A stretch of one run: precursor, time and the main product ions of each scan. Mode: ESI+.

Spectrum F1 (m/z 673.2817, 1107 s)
small peaks (≤ 15 %): 147.1171, 239.0464, 275.0234, 349.0933, 411.0566, 421.0923, 449.0305, 463.1366, 641.6894
mid-size peaks (15–50 %): 198.9917, 387.1478, 505.0934, 617.2193
big peaks (> 50 %): 331.0855, 561.1557

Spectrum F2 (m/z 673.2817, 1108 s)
small peaks (≤ 15 %): 561.2213, 588.3667, 618.2886, 655.5237, 656.4459
big peaks (> 50 %): 617.1971

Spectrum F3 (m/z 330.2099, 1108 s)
small peaks (≤ 15 %): 165.1129, 203.9346, 205.1348, 258.9355, 312.1006
mid-size peaks (15–50 %): 98.9840, 108.0442, 130.0858, 145.0495, 148.0968, 210.0994, 231.0555, 269.2645, 289.1657
big peaks (> 50 %): 270.2419, 330.2069

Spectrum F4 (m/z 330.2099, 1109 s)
small peaks (≤ 15 %): 85.0921, 130.1110, 182.1325, 190.0740, 209.1894, 231.0468, 242.1869, 250.8510, 251.9891, 253.0467, 253.9814, 255.0879, 256.2275, 258.0661, 262.2580, 267.1050, 272.1389, 273.1559, 284.2842, 285.1060, 287.1419, 288.1517, 294.1797, 298.1885, 301.2203
mid-size peaks (15–50 %): 141.1684, 206.9932, 210.1111, 257.1383, 268.0805, 271.1557, 286.2119
big peaks (> 50 %): 270.2305, 312.1882, 313.2636, 330.2070

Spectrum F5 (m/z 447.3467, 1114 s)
small peaks (≤ 15 %): 99.1052, 161.0529, 174.9284, 207.0765, 239.1212, 241.0864, 253.1128, 287.1244, 307.2581, 309.3808, 325.1653, 327.0498, 333.0309, 335.0595, 389.1174, 401.6966, 411.3268, 430.3723, 431.1305, 436.0187
mid-size peaks (15–50 %): 141.1289, 231.0061, 289.1208, 387.2370, 429.2830
big peaks (> 50 %): 391.2252

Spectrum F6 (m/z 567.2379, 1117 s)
small peaks (≤ 15 %): 126.9044, 157.9776, 162.1880, 184.0730, 273.8150, 286.1760, 296.1946, 499.0941
mid-size peaks (15–50 %): 267.1620, 277.1834, 285.1735, 295.1937, 308.2253
big peaks (> 50 %): 509.2777

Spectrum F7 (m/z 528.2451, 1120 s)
small peaks (≤ 15 %): 139.1441, 201.1083, 255.1339, 269.0952, 289.3270, 290.3637, 297.1060, 311.2465, 327.1847, 328.2480, 329.1677, 343.3470, 352.2898, 467.7554, 470.1073, 509.3807, 519.9343
mid-size peaks (15–50 %): 195.1983, 283.1806, 510.3377
big peaks (> 50 %): 353.1865, 511.2848

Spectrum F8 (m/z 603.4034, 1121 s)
small peaks (≤ 15 %): 352.9369, 365.2146, 376.2602, 411.2335, 414.3487, 489.4392, 491.1868, 502.3118, 504.5062, 515.3052, 516.2796, 521.2279, 529.4908, 537.0854, 541.3518, 547.4621, 556.7794, 557.4139
mid-size peaks (15–50 %): 265.1414, 273.1830, 337.1496, 375.1159, 498.5421, 503.7439, 505.3653, 507.1103, 540.2442, 545.3179, 559.2249, 572.1729, 586.5020, 594.0765
big peaks (> 50 %): 518.4188, 542.4092, 543.2293, 585.3517

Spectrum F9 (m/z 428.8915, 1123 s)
small peaks (≤ 15 %): 208.9015, 270.3265, 341.0375, 410.3802, 411.3247
big peaks (> 50 %): 318.9324

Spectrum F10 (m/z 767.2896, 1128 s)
small peaks (≤ 15 %): 359.0462, 417.0888
mid-size peaks (15–50 %): 273.1796, 415.1085
big peaks (> 50 %): 399.0773, 433.1191, 767.2885

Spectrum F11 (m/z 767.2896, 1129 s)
small peaks (≤ 15 %): 273.2154, 433.1896, 669.5985, 708.7042, 749.5325
mid-size peaks (15–50 %): 399.0735
big peaks (> 50 %): 415.1412

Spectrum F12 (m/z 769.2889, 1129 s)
small peaks (≤ 15 %): 184.0726, 273.1795, 274.1821, 361.0437, 399.0771, 400.0799, 416.1105, 419.0853, 433.1190, 434.1219
mid-size peaks (15–50 %): 417.1068
big peaks (> 50 %): 401.0757, 435.1172, 769.2873

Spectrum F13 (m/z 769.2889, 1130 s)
small peaks (≤ 15 %): 399.2568, 400.1084, 415.1333, 416.1387, 435.1708, 563.1871, 621.3341, 709.6050, 710.6426, 751.5320
mid-size peaks (15–50 %): 401.1367
big peaks (> 50 %): 417.0700

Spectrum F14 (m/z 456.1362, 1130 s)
small peaks (≤ 15 %): 214.9522, 359.0464, 369.0672, 415.1082, 417.0878
mid-size peaks (15–50 %): 433.1191
big peaks (> 50 %): 399.0772

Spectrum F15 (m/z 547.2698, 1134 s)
small peaks (≤ 15 %): 152.9858, 281.1468, 291.3524, 305.1307, 319.1627, 323.0327, 335.2944, 372.8353, 409.1917, 425.1469, 430.4455, 433.2918, 433.9423, 435.2007, 448.4413, 449.4969, 473.4721, 485.5246, 489.4547, 503.2448, 504.1421, 506.0575, 507.0429, 512.1666, 516.8719, 519.3280, 525.3527, 528.3992, 538.1179, 538.8390
mid-size peaks (15–50 %): 487.3620, 488.2856, 490.2626
big peaks (> 50 %): 491.2987, 529.4346, 530.3991

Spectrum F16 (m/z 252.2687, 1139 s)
small peaks (≤ 15 %): 82.0353, 151.9487, 180.0027, 181.2007, 195.0828, 208.1672, 211.0301
mid-size peaks (15–50 %): 69.0023, 153.0984, 210.0900, 235.1175
big peaks (> 50 %): 234.1648

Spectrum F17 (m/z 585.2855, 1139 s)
small peaks (≤ 15 %): 93.0525, 133.0848, 155.9878, 174.9438, 205.0611, 233.0556, 273.1786, 297.0839, 312.8778, 327.9919, 421.1887, 453.4634, 467.1706, 527.0940, 530.8473, 546.5827
mid-size peaks (15–50 %): 499.2099
big peaks (> 50 %): 97.0760

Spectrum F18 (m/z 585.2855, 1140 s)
small peaks (≤ 15 %): 195.0139, 211.0159, 221.2670, 273.2263, 318.0374, 371.2967, 372.3087, 383.8296, 391.1269, 397.2575, 413.2028, 440.4171, 469.2801, 509.5109, 524.7634, 526.3834, 530.0180, 541.3584, 542.4791, 543.2319, 549.0824, 549.8994, 550.9574, 553.3104, 555.3592, 556.3799, 576.3322, 577.0773
mid-size peaks (15–50 %): 356.2293, 357.2421, 525.4462, 527.4154, 529.0323, 540.2345
big peaks (> 50 %): 567.3311, 568.5032

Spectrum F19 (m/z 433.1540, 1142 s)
small peaks (≤ 15 %): 208.8643, 215.1679, 223.0231, 244.9253, 271.2417, 279.1543, 322.8322
mid-size peaks (15–50 %): 320.9225
big peaks (> 50 %): 335.1212, 377.0385

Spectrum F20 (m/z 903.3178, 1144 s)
small peaks (≤ 15 %): 399.0770, 433.1198, 479.0463
mid-size peaks (15–50 %): 513.0849
big peaks (> 50 %): 495.0748, 847.2538

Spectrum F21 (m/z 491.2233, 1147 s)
small peaks (≤ 15 %): 117.0090, 147.0215, 164.9204, 170.8919, 184.0732, 212.0838, 250.9386, 258.8059, 263.0190, 277.3127, 284.2641, 321.0269, 322.0314, 333.7163, 377.0924, 434.1566, 450.8950, 466.2956
mid-size peaks (15–50 %): 323.0331, 378.0944, 379.0965, 435.1588
big peaks (> 50 %): 491.2204

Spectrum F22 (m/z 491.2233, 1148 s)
small peaks (≤ 15 %): 371.2180, 377.0910, 378.1508, 392.9408, 403.1223, 406.1015, 431.0629, 433.5181, 447.0923, 455.1040, 473.3134, 474.9741
mid-size peaks (15–50 %): 379.0917, 434.2645
big peaks (> 50 %): 435.1905

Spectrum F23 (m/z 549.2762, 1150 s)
small peaks (≤ 15 %): 185.1068, 208.1146, 251.1973, 318.9796, 320.1351, 321.2388, 327.2755, 370.2026, 372.0986, 377.1850, 434.2343, 450.9191, 455.2063, 463.8909, 475.4532, 487.2739, 490.3745, 493.1895, 503.3249, 505.1860, 513.3555, 517.3130, 522.1494, 532.3431, 534.2747
mid-size peaks (15–50 %): 184.0069, 433.2547, 443.1769, 461.2113, 462.3701, 489.3334, 491.2174, 530.4995, 540.6229
big peaks (> 50 %): 444.2990, 531.2676

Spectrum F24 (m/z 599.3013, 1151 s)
small peaks (≤ 15 %): 167.1836, 219.1841, 239.2372, 267.1972, 329.0533, 343.2295, 363.2079, 383.0347, 409.3857, 458.8987, 466.5500, 471.5665, 504.2588, 516.5349, 549.8033
mid-size peaks (15–50 %): 273.0559, 361.0219, 368.2574, 450.9775, 457.1060, 496.3148, 510.9094, 514.2296, 517.2476, 523.6031, 541.0687, 543.2947, 552.8794, 555.0438, 557.3682, 569.0190, 582.2892
big peaks (> 50 %): 470.2780, 526.1907, 539.0923, 581.1878

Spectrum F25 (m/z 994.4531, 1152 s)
small peaks (≤ 15 %): 455.4400, 533.8644, 605.2448, 711.7872, 713.1179, 745.3628, 821.4915, 832.3661, 857.6749, 879.4702, 909.7894, 976.5850
mid-size peaks (15–50 %): 597.3257, 734.6829, 766.1718, 787.6139, 815.3771, 836.6362, 840.7570, 872.1807, 878.3059, 906.6281, 907.5785, 912.7595, 914.5472, 934.6814, 936.9700, 950.0236, 951.6117, 957.7924, 960.3296, 970.6334, 975.6434, 977.7408, 986.2942
big peaks (> 50 %): 909.0162

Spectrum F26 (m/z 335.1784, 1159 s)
small peaks (≤ 15 %): 159.1209, 205.0710, 213.1754, 215.1214, 249.0861, 253.2383, 257.2519, 261.2679, 275.2343, 277.1118, 281.0746, 283.1680, 305.1005, 317.3217
mid-size peaks (15–50 %): 223.0692, 243.1495, 271.2607
big peaks (> 50 %): 279.1013

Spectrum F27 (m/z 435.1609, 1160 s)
small peaks (≤ 15 %): 117.0100, 147.0201, 147.1165, 148.1197, 165.0311, 183.0415, 208.9524, 210.9498, 212.9466, 229.0019, 244.9964, 246.0006, 247.0014, 322.0301, 323.0326, 378.0912, 379.0961
mid-size peaks (15–50 %): 224.9782, 435.1577
big peaks (> 50 %): 98.9841

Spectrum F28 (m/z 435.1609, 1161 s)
small peaks (≤ 15 %): 209.0240, 210.8804, 212.9079, 281.1179, 322.1103, 324.0434, 335.2079, 337.1893, 347.3443, 375.1110, 377.1911, 393.1991, 417.3572, 418.2524, 426.9813, 433.3350
mid-size peaks (15–50 %): 320.9947, 324.9294, 378.0930
big peaks (> 50 %): 322.9029, 379.0639

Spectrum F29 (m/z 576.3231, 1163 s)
small peaks (≤ 15 %): 207.2154, 283.3189, 313.2893, 413.4833, 432.3435, 434.1288, 441.4010, 442.3599, 446.3501, 456.4954, 492.1326, 501.3139, 514.3720, 515.3745, 516.5599, 517.6757, 518.5121, 519.7150, 523.0527, 523.6973, 530.5919, 532.9641, 539.4150, 540.3843, 541.3682, 543.6617, 549.2275, 554.1312, 557.5292, 564.7333, 568.0684
mid-size peaks (15–50 %): 184.0688, 531.7103, 558.5903
big peaks (> 50 %): 433.1756, 559.4478

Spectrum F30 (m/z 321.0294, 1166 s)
small peaks (≤ 15 %): 98.9480, 117.0448, 153.1693, 159.1029, 161.1210, 164.9601, 174.9957, 177.0053, 179.1368, 181.1058, 190.9665, 210.9210, 217.0427, 223.0538, 235.2737, 237.0110, 239.0917, 245.9030, 255.0953, 257.1635, 263.1082, 275.1438, 277.0223, 304.1599, 312.1482, 315.2952
mid-size peaks (15–50 %): 208.8955, 303.2166
big peaks (> 50 %): 146.9582, 241.0504

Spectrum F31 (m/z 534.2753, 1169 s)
small peaks (≤ 15 %): 429.4171, 434.1503, 447.3901, 474.0862, 489.2197, 499.1254, 525.6324
mid-size peaks (15–50 %): 516.3948, 517.3870
big peaks (> 50 %): 433.1508

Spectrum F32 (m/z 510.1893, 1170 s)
small peaks (≤ 15 %): 257.9236, 271.3163, 272.3361, 280.1477, 307.1981, 311.3687, 321.1017, 322.1213, 327.2235, 335.2929, 336.2045, 367.3513, 369.3904, 371.2867, 397.1314, 398.0638, 422.4491, 423.3230, 425.1847, 450.1443, 455.1072, 465.4272, 466.5412, 467.1979, 474.3206, 475.4962, 480.1153, 482.8713, 502.0766
mid-size peaks (15–50 %): 184.0685, 452.0463, 453.1294, 493.4544
big peaks (> 50 %): 454.1358, 492.3738

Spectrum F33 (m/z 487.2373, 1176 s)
small peaks (≤ 15 %): 217.0447, 431.1997, 487.2371
big peaks (> 50 %): 235.0690, 281.0389

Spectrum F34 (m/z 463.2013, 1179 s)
small peaks (≤ 15 %): 161.0359, 165.0673, 177.0672, 179.0464, 181.0621, 197.0565, 211.0723, 243.0176, 431.1743
mid-size peaks (15–50 %): 163.0517, 193.0619
big peaks (> 50 %): 257.0334, 463.1996

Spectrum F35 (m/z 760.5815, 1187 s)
small peaks (≤ 15 %): 177.0851, 265.1352, 280.9889, 282.0656, 283.0907, 285.3134, 309.1582, 329.2773, 429.1077, 431.0893, 503.1769, 504.3037, 505.2361, 575.4546, 606.7081, 655.7236, 675.5710, 699.4426, 725.4038, 742.5758
mid-size peaks (15–50 %): 183.9905, 547.3282
big peaks (> 50 %): 743.6024

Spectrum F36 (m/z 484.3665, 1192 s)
small peaks (≤ 15 %): 106.1105, 124.9997, 185.0766, 186.0773
mid-size peaks (15–50 %): 105.1103, 184.0729, 484.3658
big peaks (> 50 %): 104.1070

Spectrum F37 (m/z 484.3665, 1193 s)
small peaks (≤ 15 %): 106.0582, 184.1026, 339.3839, 384.2981, 421.0506, 422.3298, 423.3741, 424.3324, 425.3524, 428.2712, 448.6590, 453.2032, 455.2021, 465.8220, 475.1374, 476.2236
mid-size peaks (15–50 %): 105.0202, 467.3927
big peaks (> 50 %): 104.0589

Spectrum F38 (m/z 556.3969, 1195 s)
mid-size peaks (15–50 %): 184.0728
big peaks (> 50 %): 104.1069, 556.3959

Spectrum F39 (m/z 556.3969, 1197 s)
small peaks (≤ 15 %): 184.1011, 188.0186, 244.0106, 255.1378, 269.2190, 299.1913, 354.3766, 381.6898, 411.1143, 426.0204, 433.2534, 442.5178, 451.1932, 469.2451, 471.2397, 472.1117, 481.9692, 483.3176, 493.2348, 494.1547, 495.5234, 496.3913, 512.0328, 513.4479, 514.2311, 520.2871, 521.3511, 534.2484, 537.7155, 548.1771
mid-size peaks (15–50 %): 371.3083, 497.3429, 498.2946
big peaks (> 50 %): 415.4236, 538.5517, 539.3513

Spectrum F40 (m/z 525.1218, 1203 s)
small peaks (≤ 15 %): 185.0519, 206.1024, 340.3398, 353.1852, 355.2863, 369.0898, 383.3976, 385.1834, 387.4470, 397.2722, 404.1693, 408.1665, 440.0731, 444.7753, 453.3052, 462.5550, 463.3242, 464.4962, 465.3153, 466.2693, 477.2137, 481.4774, 482.3058, 483.1228, 489.3684, 494.0948, 502.9530, 508.9778, 516.2162
mid-size peaks (15–50 %): 183.9844, 467.3480, 506.6128, 507.3718, 508.2575, 516.9059
big peaks (> 50 %): 493.0853

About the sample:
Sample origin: Homo sapiens
Instrument: LTQ Orbitrap Velos
Preparation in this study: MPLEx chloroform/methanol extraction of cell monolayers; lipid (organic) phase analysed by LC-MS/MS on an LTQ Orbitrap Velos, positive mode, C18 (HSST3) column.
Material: cultured lung cells, lipid extract
Strain: Calu-3
Method: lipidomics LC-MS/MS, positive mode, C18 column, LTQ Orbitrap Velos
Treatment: pandemic H1N1 influenza virus (Cal04)
Time: 24 h
Extract: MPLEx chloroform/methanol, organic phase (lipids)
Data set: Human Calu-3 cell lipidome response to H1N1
